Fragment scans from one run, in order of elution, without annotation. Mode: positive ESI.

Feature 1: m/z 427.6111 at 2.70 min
m/z = 97.0527 105.9751 112.0490 113.0489 136.0614 137.0599 139.1085 152.0544 155.0744 167.1171 181.0836 216.0883 217.0912 220.0116 245.1518 287.1809 342.2417 373.1756
I(rel) = 14 13 21 13 100 13 13 14 13 13 13 41 13 13 14 15 14 14

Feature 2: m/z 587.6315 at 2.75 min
m/z = 99.0426 112.0503 136.0605 152.0555 161.0646 185.0964 189.0878 216.0921 228.1313 232.0993 233.0848 241.0791 305.0560 332.0826 412.0462 456.6958 492.0750 501.7208
I(rel) = 16 100 88 66 20 16 22 19 15 16 25 16 16 16 17 16 21 19

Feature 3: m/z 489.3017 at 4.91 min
m/z = 95.0906 97.0976 163.0764 181.0032 203.9971 235.0798 251.1228 288.1598 300.9268 317.2422 331.1277 338.2521 338.8739 365.2043 413.2533 455.2882 470.2831 489.2999
I(rel) = 27 24 20 21 22 22 20 20 23 20 19 22 21 20 20 20 64 100

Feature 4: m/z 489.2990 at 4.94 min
m/z = 135.0957 136.0841 145.0624 149.0275 161.0670 224.7779 258.2347 266.1914 274.8849 279.1959 314.2116 338.2556 355.2218 370.1821 413.2863 465.1967 470.2836 489.3007
I(rel) = 34 37 47 40 30 50 29 33 28 30 29 28 36 28 44 28 91 100

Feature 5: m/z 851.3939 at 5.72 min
m/z = 164.9294 184.0682 204.0876 225.0430 283.0418 309.1613 325.2579 386.1964 435.2001 437.1924 438.2039 439.1985 472.3016 494.2810 548.2189 591.5596 634.0638 674.3209
I(rel) = 16 13 18 15 12 13 12 13 14 100 15 23 20 15 14 12 13 13

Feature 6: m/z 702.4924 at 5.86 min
m/z = 138.0529 236.1537 260.1324 272.1628 288.2527 288.2894 289.2910 290.2914 290.9216 303.1584 314.1693 340.9884 403.2128 419.2343 434.9269 437.1946 522.7472 566.8098
I(rel) = 9 8 9 10 14 100 36 9 9 11 10 9 8 8 8 32 9 8

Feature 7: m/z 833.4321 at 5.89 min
m/z = 184.0719 209.1251 297.1730 305.0477 327.2007 342.9808 356.2716 413.1927 419.2341 437.1960 438.1930 448.9885 453.2315 455.1857 649.6204 729.7819 732.7168 763.0597
I(rel) = 43 13 12 13 16 12 11 12 19 100 22 13 12 11 12 13 11 11

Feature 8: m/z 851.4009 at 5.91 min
m/z = 78.9459 147.0614 149.0059 263.1617 303.2281 345.1604 353.0751 397.1215 423.1805 437.1935 438.2006 455.2275 477.4618 478.2179 479.1703 545.0552 565.1129 586.6013
I(rel) = 9 14 10 11 10 9 9 9 9 100 25 11 9 9 10 9 10 9

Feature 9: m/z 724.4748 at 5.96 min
m/z = 89.0601 129.1012 184.0755 307.1832 308.2328 314.8957 350.1711 414.9889 437.1933 438.1964 439.1986 444.1580 471.0763 538.3372 583.5092 588.1520 607.2088 665.3292
I(rel) = 5 7 6 6 7 6 6 5 100 16 10 5 7 7 6 6 7 6

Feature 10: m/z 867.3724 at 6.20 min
m/z = 119.0834 184.0676 186.0823 235.1685 264.2657 301.0582 311.2627 393.1662 437.1986 438.2065 440.2959 451.4819 453.1683 453.2510 454.1748 455.1699 456.1734 700.2894
I(rel) = 11 9 9 11 9 9 10 9 22 18 9 12 100 9 45 21 10 9

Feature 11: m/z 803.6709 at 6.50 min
m/z = 111.1190 119.0875 184.0743 191.1763 199.0784 264.2639 266.2758 345.1636 395.2258 437.1939 444.9499 464.4125 489.2123 499.2791 572.9930 573.1738 617.3194 673.2123
I(rel) = 13 16 100 13 14 13 18 20 15 17 14 20 14 17 15 13 14 15

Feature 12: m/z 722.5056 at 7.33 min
m/z = 46.9005 86.0949 89.0695 122.9867 133.0854 147.0772 175.1016 177.1170 184.0728 185.0811 222.1363 247.2040 291.2323 337.2693 393.2524 510.3776 578.5154 606.5576
I(rel) = 14 16 15 12 23 12 13 22 100 13 14 35 31 15 18 13 20 17

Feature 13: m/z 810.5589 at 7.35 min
m/z = 89.1052 133.0857 175.0992 176.0316 184.0737 184.1162 185.0749 207.9932 253.1526 291.2319 337.2734 339.2904 365.7367 366.1395 371.1509 526.2958 581.2647 667.6031
I(rel) = 10 18 12 12 100 14 10 13 11 13 16 10 11 15 11 11 12 10

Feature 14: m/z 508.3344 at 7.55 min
m/z = 84.0762 104.1071 105.0276 109.0978 133.0885 135.0611 135.1096 155.0074 165.0853 173.0193 184.0728 243.1161 256.2620 341.2125 353.1569 366.1621 374.9087 508.3344
I(rel) = 16 33 17 16 16 18 16 15 15 15 19 19 21 16 17 17 15 100

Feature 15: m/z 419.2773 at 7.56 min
m/z = 62.0160 117.0680 121.0654 127.0384 137.0389 142.0734 143.0845 147.1264 155.0662 159.0301 180.9711 191.0692 220.1795 223.0514 239.1263 284.2474 338.1827 419.2773
I(rel) = 9 10 9 11 10 9 10 9 12 10 10 11 11 11 11 9 10 100

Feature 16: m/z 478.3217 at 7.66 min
m/z = 93.0701 157.1183 169.0706 176.0289 193.2019 258.1328 273.2628 299.0659 323.2684 329.2047 331.3093 364.7526 423.8270 424.2117 434.2574 435.4084 449.2793 478.3227
I(rel) = 7 6 7 6 8 6 7 8 7 9 7 6 7 6 14 7 7 100

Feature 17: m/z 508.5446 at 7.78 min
m/z = 98.9833 125.0967 137.0995 165.1647 185.0830 197.9695 221.1806 242.2813 251.1860 256.2688 257.2744 300.3067 341.2348 341.3158 378.1069 475.6913 492.5512 508.5443
I(rel) = 16 17 13 14 14 13 14 15 13 22 14 14 14 19 14 16 19 100

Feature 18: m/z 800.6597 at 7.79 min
m/z = 184.0731 185.0743 186.0796 204.0910 252.2706 253.2663 264.2693 272.0745 300.9890 356.3551 366.1389 466.3768 602.5859 603.5916 605.6252 620.5982 621.6016 703.6423
I(rel) = 100 8 4 7 5 5 20 5 5 7 5 4 10 4 6 6 5 5

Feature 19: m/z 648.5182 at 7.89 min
m/z = 109.0980 126.0514 134.0628 139.0569 184.0730 282.2738 304.2628 321.2380 322.2476 343.2225 347.2202 348.2491 349.2369 350.1727 350.2669 350.3156 351.2698 558.5120
I(rel) = 9 9 11 9 25 9 24 37 13 11 11 12 13 9 100 17 24 10

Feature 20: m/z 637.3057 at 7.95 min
m/z = 184.0772 260.9930 274.1083 293.1371 321.2359 322.2439 337.0202 338.0262 359.2586 366.3037 378.1692 393.0886 525.1830 526.1910 581.2393 582.2464 583.2495 637.2982
I(rel) = 23 14 13 13 13 26 23 14 14 20 14 15 67 19 100 23 18 75

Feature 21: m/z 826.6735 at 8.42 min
m/z = 104.1068 124.9974 184.0735 185.0732 186.0736 192.0871 252.2707 264.2698 266.3115 366.1302 628.6083 643.5859 646.6139 689.6407 808.6495 809.6562 822.6318 823.6440
I(rel) = 5 8 100 6 9 5 4 25 5 7 5 5 9 5 6 7 9 16

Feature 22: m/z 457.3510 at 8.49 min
m/z = 96.0796 102.0501 132.1002 138.1368 156.1393 173.1288 174.1481 175.1572 177.1669 184.0724 184.1075 261.1346 293.7318 321.2300 325.3077 438.3332 455.4972 457.3488
I(rel) = 6 5 6 7 9 6 12 6 6 6 6 11 7 6 6 8 6 100

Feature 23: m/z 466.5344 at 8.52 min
m/z = 95.0861 127.0763 137.1412 140.0707 154.0560 186.9466 198.9690 199.0587 205.1313 238.1649 242.1510 269.0856 313.1905 333.2691 403.2047 407.0777 464.3010 466.5334
I(rel) = 9 8 10 8 8 7 7 11 7 7 9 8 8 7 7 9 7 100

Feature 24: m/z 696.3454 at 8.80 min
m/z = 111.1148 165.1082 184.0724 286.3102 393.0866 525.1745 552.5378 553.5297 580.9043 581.2432 582.2444 637.3069 638.3093 639.3110 659.2874 660.2907 677.3047 694.6510
I(rel) = 4 4 9 4 5 6 5 4 5 42 11 40 9 4 100 4 6 4

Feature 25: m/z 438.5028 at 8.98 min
m/z = 86.0941 87.0994 121.0655 121.0983 125.0989 135.1120 140.0713 151.1121 155.0174 156.1455 214.2500 215.1588 242.2896 243.1980 259.1653 270.2643 311.2906 438.5035
I(rel) = 11 13 10 11 13 10 11 10 10 10 10 11 15 10 11 10 14 100

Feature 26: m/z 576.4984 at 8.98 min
m/z = 127.0854 174.0695 184.0732 219.1742 220.1786 247.1696 249.9870 259.2773 263.1970 282.1735 295.0218 298.3135 298.3441 299.3152 299.3738 305.2146 536.5858 576.5006
I(rel) = 13 19 26 54 20 19 18 17 13 14 15 100 26 33 16 14 17 97

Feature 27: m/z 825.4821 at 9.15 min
m/z = 98.9928 144.0679 184.0325 184.0730 185.0762 186.0768 202.0740 264.2635 303.9865 305.9799 306.9837 377.2453 542.4869 551.4874 666.5024 822.6436 823.6489 825.4919
I(rel) = 7 6 6 100 14 10 7 10 6 30 16 6 8 7 8 20 21 19

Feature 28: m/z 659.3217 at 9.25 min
m/z = 83.0857 85.1036 93.0704 109.0971 128.1069 151.0728 178.1687 189.1313 264.2664 285.2300 288.3100 291.2302 321.1735 347.2532 365.3864 489.3265 522.5266 659.3198
I(rel) = 13 14 14 20 16 12 11 14 15 13 12 11 12 12 14 12 18 100

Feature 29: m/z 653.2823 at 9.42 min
m/z = 99.0235 147.1184 243.0770 273.0391 311.0916 329.0961 353.0047 353.9958 385.1568 409.0608 411.0582 465.1291 541.1594 542.1636 597.2191 598.2234 599.2272 653.2810
I(rel) = 32 16 8 8 9 32 31 8 12 45 10 9 55 16 100 53 14 66

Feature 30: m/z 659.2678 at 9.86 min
m/z = 124.9988 192.0597 204.0880 223.0548 239.1386 241.0628 243.1682 271.2052 279.1165 335.1771 453.1266 509.1902 520.4731 565.2516 566.2551 621.3075 657.6111 659.2751
I(rel) = 14 15 15 48 15 22 14 28 17 27 24 100 15 41 29 24 15 26

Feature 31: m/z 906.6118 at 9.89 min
m/z = 166.0996 184.0744 271.2034 284.2913 285.1363 286.1828 286.3062 288.1971 288.2845 289.1805 335.1773 342.3115 565.2455 621.3116 622.3149 623.3038 627.5358 904.6958
I(rel) = 14 19 15 12 18 28 38 21 12 21 15 11 36 100 32 16 12 11

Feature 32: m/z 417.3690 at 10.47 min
m/z = 82.0633 93.0642 116.0464 124.0848 137.1296 141.0941 149.0252 152.0788 174.0546 199.1430 251.1039 264.2664 332.8268 337.3022 362.1602 373.2490 415.1266 417.3718
I(rel) = 25 21 16 26 18 17 41 16 16 20 20 20 18 19 18 17 18 100

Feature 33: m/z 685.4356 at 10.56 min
m/z = 124.0894 129.0901 184.0731 233.1216 253.7129 279.2065 286.2939 310.2572 311.2664 335.2142 409.2996 552.3286 609.4145 643.2991 682.5760 682.7422 683.6188 685.4323
I(rel) = 12 14 16 12 13 15 12 14 12 14 12 14 14 29 12 13 16 100

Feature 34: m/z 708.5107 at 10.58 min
m/z = 92.0602 104.1116 177.0958 184.0735 185.0791 482.4518 495.2689 496.2610 551.3257 552.3291 553.3448 563.5042 607.3914 608.3901 663.4558 664.4520 704.7999 706.5671
I(rel) = 7 7 7 100 8 9 22 9 46 17 8 10 41 29 30 19 9 9

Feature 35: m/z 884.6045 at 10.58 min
m/z = 125.1343 135.1211 145.0864 179.1253 184.0710 217.1986 261.2172 305.9812 333.2475 405.0710 522.6050 604.5327 628.5257 881.5869 881.6639 881.8267 882.7417 884.6027
I(rel) = 12 8 9 8 24 8 8 38 8 8 10 9 8 8 9 10 9 100

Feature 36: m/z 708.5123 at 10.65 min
m/z = 184.0743 185.0784 186.0715 439.2023 440.2067 495.2670 496.2708 497.2744 551.3310 552.3326 553.3289 607.3906 608.3967 609.4023 663.4536 664.4571 665.4604 706.5404
I(rel) = 52 4 6 6 6 50 7 6 72 26 10 100 28 15 72 44 15 5

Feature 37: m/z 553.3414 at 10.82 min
m/z = 161.1051 193.1937 254.2888 264.2687 282.2785 282.3183 309.1201 312.2992 441.2172 465.5287 492.5450 493.5473 497.2829 498.2794 510.5591 520.5750 550.6295 551.6265
I(rel) = 15 17 19 32 16 43 19 20 25 16 27 22 67 24 21 19 100 73

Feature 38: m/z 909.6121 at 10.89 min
m/z = 79.0537 90.1252 124.0876 125.0835 206.1352 242.1401 243.1239 245.1445 246.2413 247.1677 248.1022 248.1695 249.1335 251.1358 251.1629 283.0177 605.5576 685.4451
I(rel) = 6 5 36 6 7 6 6 8 9 100 7 8 11 6 5 6 6 5

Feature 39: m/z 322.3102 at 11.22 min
m/z = 97.0508 97.0822 110.0597 110.1157 121.0284 122.0936 139.1039 149.0230 172.0406 194.1067 195.1855 201.0526 205.0863 228.1287 236.2049 237.1114 240.1298 322.3117
I(rel) = 9 8 16 9 8 9 8 8 9 8 9 10 10 8 9 8 10 100

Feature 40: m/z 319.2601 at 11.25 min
m/z = 90.1231 95.0866 97.0525 107.0848 110.0585 134.1063 145.1054 149.0978 150.1068 164.1110 166.1161 183.0708 192.1752 195.1517 213.1107 219.0628 236.0987 237.1157
I(rel) = 49 51 68 60 100 59 48 85 63 49 50 50 55 48 53 53 47 56

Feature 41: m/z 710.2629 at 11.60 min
m/z = 118.0896 124.0847 184.0692 185.0801 225.1416 264.2814 286.3154 341.3482 607.3906 651.1948 663.4463 664.4588 667.2369 668.2357 669.2352 669.3907 670.2414 672.6510
I(rel) = 11 12 22 9 10 9 9 10 9 9 14 10 100 32 49 10 12 9

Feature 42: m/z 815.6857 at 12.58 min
m/z = 143.0724 184.0731 185.0719 197.0500 207.9989 231.8811 264.2696 480.5128 524.6162 599.6318 604.5989 605.5556 616.6041 618.6250 634.6223 635.6165 673.6388 812.5202
I(rel) = 7 100 9 5 5 6 14 9 5 5 6 5 17 9 6 6 5 6

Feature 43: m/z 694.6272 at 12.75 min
m/z = 103.1234 139.1459 184.0744 193.0637 211.1683 231.1285 264.2693 282.2803 292.3001 375.3327 401.0008 482.5291 510.5710 551.4893 691.4514 692.6303 692.8077 694.6214
I(rel) = 17 16 16 16 16 19 30 19 20 18 21 19 22 21 17 40 23 100

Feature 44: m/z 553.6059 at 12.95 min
m/z = 240.2615 254.2877 255.2887 266.2862 268.2986 270.2778 270.3154 271.2817 282.3153 492.5419 508.5450 509.5451 510.5511 533.5056 534.5580 550.6241 551.6272 553.6109
I(rel) = 11 23 13 17 15 41 13 13 36 13 100 66 28 13 11 47 43 14

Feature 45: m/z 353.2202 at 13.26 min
m/z = 81.0546 124.0877 125.0924 148.0868 149.0718 149.0882 172.0899 173.0674 184.0804 189.1154 214.1020 230.1401 231.1262 232.1236 237.1114 238.1042 255.1334 265.1391
I(rel) = 11 14 8 83 26 18 17 9 9 20 8 100 20 9 9 8 9 9

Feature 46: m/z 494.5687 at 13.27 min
m/z = 111.0920 124.9390 184.0718 185.0805 196.1448 212.9604 218.0612 219.0634 225.0676 240.2715 241.9475 250.8745 254.2895 268.3271 269.1026 269.3146 314.1595 494.5655
I(rel) = 9 6 10 7 8 8 7 6 8 7 7 8 15 7 6 6 7 100

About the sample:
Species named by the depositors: Pseudomonas aeruginosa group
Acquired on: maXis
Setting: pH 6
Health: cystic fibrosis
Material: sputum culture in artificial CF medium
Project: WinCF pH Experiments
Tags: cystic fibrosis
Repository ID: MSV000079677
